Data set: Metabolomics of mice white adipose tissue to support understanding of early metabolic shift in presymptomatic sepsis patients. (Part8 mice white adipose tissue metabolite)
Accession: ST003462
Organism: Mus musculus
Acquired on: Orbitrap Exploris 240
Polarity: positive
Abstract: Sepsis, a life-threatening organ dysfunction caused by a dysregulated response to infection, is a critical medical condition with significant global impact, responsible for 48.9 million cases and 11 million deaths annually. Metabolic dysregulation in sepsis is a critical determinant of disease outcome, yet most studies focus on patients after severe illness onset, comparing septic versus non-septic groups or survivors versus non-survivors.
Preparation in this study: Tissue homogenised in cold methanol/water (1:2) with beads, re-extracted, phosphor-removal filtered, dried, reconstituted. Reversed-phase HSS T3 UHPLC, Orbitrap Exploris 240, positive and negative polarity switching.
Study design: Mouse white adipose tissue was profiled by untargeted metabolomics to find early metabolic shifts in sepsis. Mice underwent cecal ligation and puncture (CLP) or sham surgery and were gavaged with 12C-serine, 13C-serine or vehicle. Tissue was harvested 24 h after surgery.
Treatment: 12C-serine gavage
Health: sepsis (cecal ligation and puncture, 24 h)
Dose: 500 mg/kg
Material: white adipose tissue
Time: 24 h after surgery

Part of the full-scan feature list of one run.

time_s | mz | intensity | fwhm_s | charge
4 | 118.086 | 1.1e6 | 3 | -
6 | 132.958 | 1.8e6 | 4 | -
8 | 132.958 | 2.2e6 | 5 | 1
8 | 150.969 | 1.2e6 | 14 | 1
8 | 118.086 | 9.8e5 | 5 | -
15 | 159.013 | 7.9e5 | 31 | -
19 | 118.086 | 8.5e5 | 5 | -
25 | 118.086 | 8.3e5 | 5 | -
28 | 117.959 | 1.5e6 | 25 | -
32 | 118.086 | 8.6e5 | 7 | -
37 | 89.964 | 6.6e5 | 29 | -
39 | 118.086 | 9.0e5 | 9 | -
41 | 117.959 | 1.6e6 | 9 | -
41 | 89.964 | 6.4e5 | 5 | -
46 | 118.086 | 7.5e5 | 5 | -
47 | 117.959 | 1.7e6 | 18 | -
47 | 89.964 | 7.0e5 | 18 | -
55 | 203.223 | 1.2e6 | 3 | 1
56 | 118.086 | 8.4e5 | 7 | -
57 | 146.165 | 1.3e6 | 4 | 1
61 | 84.960 | 2.9e6 | 2 | 1
62 | 89.107 | 7.3e5 | 3 | 1
62 | 72.081 | 3.3e6 | 3 | 1
65 | 112.087 | 2.0e6 | 4 | 1
65 | 226.951 | 4.3e6 | 3 | -
65 | 158.964 | 2.4e6 | 3 | -
65 | 242.925 | 2.0e6 | 3 | -
65 | 164.930 | 7.2e5 | 3 | -
67 | 80.948 | 8.2e5 | 3 | -
67 | 203.053 | 1.9e6 | 3 | 1
67 | 198.097 | 1.9e6 | 3 | 1
68 | 156.077 | 6.1e6 | 3 | 1
68 | 126.022 | 5.4e6 | 3 | 1
69 | 184.073 | 9.1e6 | 3 | 1
69 | 110.071 | 1.6e6 | 3 | -
69 | 126.103 | 1.2e6 | 3 | 1
69 | 118.086 | 8.7e5 | 5 | -
70 | 90.055 | 1.0e6 | 3 | -
71 | 147.076 | 7.1e6 | 3 | 1
71 | 130.050 | 4.4e6 | 3 | 1
71 | 84.044 | 7.1e5 | 4 | 1
73 | 175.119 | 8.4e5 | 3 | 1
73 | 258.110 | 1.8e7 | 3 | 1
73 | 157.170 | 4.3e6 | 3 | 1
73 | 284.106 | 1.3e6 | 3 | 1
73 | 153.092 | 1.2e6 | 3 | 1
73 | 148.060 | 1.1e6 | 3 | 1
74 | 203.053 | 3.2e6 | 4 | 1
74 | 198.097 | 1.4e6 | 4 | 1
74 | 180.087 | 7.4e5 | 5 | 1
75 | 118.086 | 1.6e6 | 4 | -
77 | 104.107 | 2.6e7 | 3 | 1
77 | 118.086 | 1.4e7 | 3 | 1
77 | 105.110 | 1.4e6 | 3 | 1
81 | 89.964 | 7.2e5 | 48 | -
82 | 115.037 | 2.5e6 | 3 | -
82 | 117.959 | 1.7e6 | 42 | -
82 | 192.979 | 1.6e6 | 3 | -
82 | 239.021 | 1.1e6 | 3 | -
82 | 215.070 | 9.2e5 | 3 | -
83 | 103.039 | 3.4e6 | 2 | 1
83 | 193.151 | 1.3e6 | 3 | -
83 | 271.093 | 8.9e5 | 3 | -
84 | 171.169 | 5.1e8 | 3 | 1
84 | 170.163 | 6.3e6 | 3 | -
84 | 69.137 | 2.1e6 | 3 | -
84 | 172.167 | 1.7e6 | 3 | -
84 | 341.331 | 1.5e6 | 3 | -
84 | 111.148 | 9.5e5 | 3 | -
84 | 162.112 | 3.5e7 | 3 | 1
84 | 202.078 | 1.5e6 | 4 | -
84 | 69.045 | 7.0e5 | 10 | -
88 | 118.086 | 1.1e6 | 5 | -
89 | 116.071 | 5.0e6 | 3 | 1
89 | 70.065 | 1.0e6 | 3 | -
89 | 137.071 | 8.7e5 | 3 | -
93 | 132.077 | 3.2e7 | 3 | 1
93 | 114.066 | 2.7e6 | 3 | -
93 | 90.055 | 1.4e6 | 3 | 1
93 | 146.118 | 2.4e6 | 3 | -
93 | 118.086 | 1.9e6 | 6 | 1
94 | 210.061 | 1.2e6 | 3 | 1
97 | 230.096 | 2.9e6 | 3 | 1
99 | 118.086 | 1.1e6 | 3 | -
102 | 74.096 | 8.7e5 | 11 | 1
109 | 81.053 | 3.5e6 | 6 | 1
109 | 117.959 | 1.5e6 | 5 | -
109 | 80.049 | 6.3e7 | 4 | 1
109 | 81.053 | 3.3e6 | 3 | 1
109 | 118.086 | 1.4e6 | 9 | -
109 | 72.081 | 6.5e5 | 3 | 1
113 | 80.049 | 3.0e7 | 5 | -
113 | 222.112 | 1.2e6 | 22 | 1
114 | 198.209 | 7.8e6 | 3 | 2
114 | 256.275 | 7.1e5 | 3 | -
114 | 224.128 | 8.8e6 | 9 | 1
116 | 162.076 | 1.1e6 | 4 | 1
118 | 212.113 | 1.1e6 | 4 | 1
118 | 217.068 | 8.5e5 | 4 | 1
118 | 118.086 | 8.5e5 | 3 | -
